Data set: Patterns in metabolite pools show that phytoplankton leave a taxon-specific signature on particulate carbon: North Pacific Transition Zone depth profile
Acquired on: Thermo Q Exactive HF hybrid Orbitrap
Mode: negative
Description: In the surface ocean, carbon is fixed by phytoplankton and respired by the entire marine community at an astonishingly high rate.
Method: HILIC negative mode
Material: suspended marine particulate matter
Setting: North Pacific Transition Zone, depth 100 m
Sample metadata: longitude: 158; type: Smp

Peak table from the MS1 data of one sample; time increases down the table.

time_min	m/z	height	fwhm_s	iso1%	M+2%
1.64	226.054	1.2e5	17	-	-
1.65	227.588	2.1e5	16	-	-
1.67	247.134	3.6e5	6	-	-
1.67	377.984	1.6e5	34	-	-
1.67	154.087	1.4e5	20	-	-
1.69	370.229	2.0e5	8	-	-
1.70	263.129	2.3e5	5	-	-
1.70	233.118	2.0e5	5	-	-
1.70	157.015	1.3e5	6	-	-
1.72	428.837	1.9e5	91	-	-
1.72	61.009	1.7e5	37	-	-
1.72	157.050	1.2e5	6	-	-
1.73	382.265	2.2e5	5	-	-
1.75	372.245	3.5e5	7	-	-
1.75	249.114	1.7e5	5	-	-
1.75	373.248	1.6e5	5	-	-
1.75	120.056	1.6e5	6	-	-
1.75	79.956	1.1e5	14	-	-
1.76	173.118	2.2e5	5	-	-
1.76	165.040	2.2e5	6	-	-
1.78	221.118	2.7e5	5	-	-
1.78	60.978	2.1e5	9	-	-
1.78	112.998	1.4e5	16	-	-
1.78	81.045	1.1e5	10	-	-
1.79	194.868	1.1e5	16	-	-
1.81	61.018	2.6e5	18	-	-
1.81	177.092	1.9e5	6	-	-
1.81	148.051	1.1e5	7	-	-
1.84	207.103	2.6e5	6	-	-
1.84	61.010	1.9e5	13	-	-
1.85	61.037	1.6e5	16	-	-
1.85	130.930	1.6e5	93	-	-
1.87	103.998	9.1e4	14	-	-
1.88	92.024	2.3e5	11	-	-
1.88	91.029	2.3e5	32	-	-
1.88	138.019	1.2e5	22	-	-
1.88	134.035	1.2e5	24	-	-
1.91	124.001	8.3e4	6	-	-
1.93	132.056	1.7e5	8	-	-
1.93	64.000	1.3e5	14	-	-
1.94	151.039	1.4e5	7	-	-
1.94	82.960	1.0e5	7	-	-
1.96	163.076	2.5e5	7	-	-
1.96	227.587	2.2e5	13	-	-
1.96	60.974	2.0e5	30	-	-
1.97	377.143	1.3e5	9	-	-
1.97	95.979	1.2e5	4	-	-
1.99	157.015	1.5e5	49	-	-
1.99	100.039	1.4e5	36	-	-
1.99	158.008	1.3e5	13	-	-
2.00	212.835	1.9e5	56	-	-
2.00	61.010	1.8e5	10	-	-
2.00	89.023	1.6e5	12	-	-
2.00	76.969	1.3e5	23	-	-
2.02	160.911	2.1e5	15	-	-
2.02	242.176	1.7e5	6	-	-
2.02	99.925	1.3e5	17	-	-
2.02	210.059	1.2e5	10	-	-
2.04	61.027	3.7e5	26	-	-
2.05	207.012	1.9e5	4	-	-
2.05	98.024	1.5e5	40	-	-
2.05	154.087	1.5e5	17	-	-
2.08	112.985	4.2e5	5	-	-
2.10	171.102	2.8e5	10	-	-
2.10	167.053	1.2e5	16	-	-
2.11	157.086	9.3e4	4	-	-
2.13	560.877	2.0e5	32	-	-
2.13	132.056	1.8e5	6	-	-
2.13	118.903	1.5e5	5	-	-
2.13	196.867	9.2e4	10	-	-
2.14	383.097	2.8e5	5	-	-
2.14	61.009	2.0e5	20	-	-
2.14	60.979	2.0e5	20	-	-
2.14	116.906	1.8e5	5	-	-
2.16	181.087	2.4e5	16	-	-
2.16	214.833	2.0e5	18	-	-
2.16	154.087	1.8e5	16	-	-
2.16	238.109	1.7e5	50	-	-
2.16	117.018	1.5e5	27	-	-
2.19	151.039	1.6e5	23	-	-
2.19	103.998	1.1e5	7	-	-
2.20	138.019	4.0e5	5	-	-
2.20	60.974	2.4e5	27	-	-
2.20	426.840	2.0e5	28	-	-
2.20	137.024	2.0e5	4	-	-
2.22	129.055	2.5e5	17	-	-
2.22	116.079	2.4e5	4	-	-
2.22	99.044	1.3e5	27	-	-
2.23	107.049	1.1e5	12	-	-
2.25	74.990	2.3e5	4	-	-
2.26	93.000	3.1e5	4	-	-
2.26	360.240	2.2e5	5	-	-
2.26	125.060	1.4e5	14	-	-
2.26	226.054	1.3e5	52	-	-
2.28	241.997	1.6e5	7	-	-
2.28	213.073	1.5e5	75	-	-
2.29	199.097	4.0e5	11	-	-
2.29	131.071	3.8e5	4	-	-
2.29	157.086	1.5e5	8	-	-
2.29	194.868	1.3e5	7	-	-
2.31	135.044	2.5e5	4	-	-
2.31	143.071	1.8e5	5	-	-
2.31	64.000	1.6e5	8	-	-
2.31	102.055	1.3e5	6	-	-
2.32	158.008	1.1e5	11	-	-
2.34	227.582	2.5e5	27	-	-
2.34	91.039	1.6e5	6	-	-
2.34	226.109	1.4e5	13	-	-
2.35	101.035	3.4e5	7	-	-
2.37	61.027	3.3e5	20	-	-
2.37	132.056	2.7e5	7	-	-
2.37	123.055	2.3e5	10	-	-
2.39	139.006	1.5e5	12	-	-
2.40	169.098	3.0e5	14	-	-
2.40	61.998	2.1e5	15	-	-
2.42	60.980	2.5e5	18	-	-
2.42	249.971	1.4e5	37	-	-
2.45	170.996	3.7e5	33	-	-
2.45	143.034	2.1e5	51	-	-
2.45	61.010	1.6e5	22	-	-
2.46	209.046	2.7e5	5	-	-
2.46	312.012	2.1e5	35	-	-
2.46	256.087	2.0e5	33	-	-
2.46	91.029	1.9e5	9	-	-
2.46	72.992	1.4e5	10	-	-
2.48	98.024	1.1e5	14	-	-
2.48	130.930	8.9e4	17	-	-
2.49	61.036	3.6e5	115	-	-
2.49	188.939	1.3e5	9	-	-
2.51	95.979	1.1e5	15	-	-
2.55	61.027	3.4e5	19	-	-
2.55	346.872	8.3e4	8	-	-
2.57	124.051	1.6e5	20	-	-
2.57	91.039	1.1e5	5	-	-
2.58	249.971	1.2e5	14	-	-
2.61	132.056	1.6e5	14	-	-
2.61	88.003	1.3e5	8	-	-
2.64	104.042	1.0e5	8	-	-
2.66	61.005	2.2e5	10	-	-
2.67	100.039	1.3e5	41	-	-
2.69	95.024	1.1e5	13	-	-
2.70	82.029	2.0e5	10	-	-
2.73	196.867	1.3e5	11	-	-
2.75	154.087	1.1e5	6	-	-
2.76	227.202	1.2e5	12	-	-
2.81	91.039	1.1e5	11	-	-
2.82	111.019	7.7e4	11	-	-
2.84	61.027	4.0e5	17	-	-
2.84	138.019	1.3e5	9	-	-
2.86	103.998	1.0e5	6	-	-
2.90	157.015	1.2e5	12	-	-
2.92	81.045	1.4e5	5	-	-
2.93	239.140	2.4e5	16	-	-
2.93	154.087	1.1e5	9	-	-
2.93	88.003	1.1e5	7	-	-
2.93	104.042	9.9e4	13	-	-
2.95	125.035	1.2e5	16	-	-
2.95	199.170	1.0e5	17	-	-
2.96	227.577	2.5e5	36	-	-
2.96	123.055	1.4e5	40	-	-
2.98	125.899	2.9e5	11	-	-
2.99	381.204	2.7e5	49	-	-
3.02	61.009	2.3e5	55	-	-
3.02	196.867	1.4e5	19	-	-
3.05	86.024	2.4e5	33	-	-
3.05	107.933	1.3e5	8	-	-
3.05	157.015	1.2e5	35	-	-
3.07	61.002	3.7e5	10	-	-
3.07	60.957	3.7e5	9	-	-
3.07	117.091	1.2e5	7	-	-
3.08	132.056	2.0e5	16	-	-
3.08	312.171	1.1e5	5	-	-
3.10	107.035	3.2e5	12	-	-
3.10	560.877	1.9e5	26	-	-
3.10	64.000	1.7e5	13	-	-
3.10	89.023	1.6e5	79	-	-
3.11	209.046	1.8e5	22	-	-
3.13	61.036	3.7e5	12	-	-
3.13	348.870	1.5e5	11	-	-
3.13	100.039	1.3e5	9	-	-
3.14	140.010	1.4e5	14	-	-
3.17	76.969	1.0e5	7	-	-
3.19	98.966	1.0e5	13	-	-
3.21	82.029	2.1e5	19	-	-
3.21	213.073	1.5e5	129	-	-
3.21	98.024	1.5e5	60	-	-
3.21	112.998	1.4e5	14	-	-
3.22	207.865	1.2e5	12	-	-
3.24	194.868	2.0e5	25	-	-
3.24	103.998	1.2e5	7	-	-
3.24	173.045	1.1e5	7	-	-
3.25	115.939	1.0e5	12	-	-
3.27	112.985	1.5e5	38	-	-
3.28	428.838	3.9e5	12	-	-
3.28	426.839	3.9e5	16	-	-
3.28	130.930	2.1e5	14	-	-
3.28	346.873	1.6e5	31	-	-
3.28	101.023	1.5e5	47	-	-
3.30	105.935	2.7e5	59	-	-
3.30	216.830	1.5e5	8	-	-
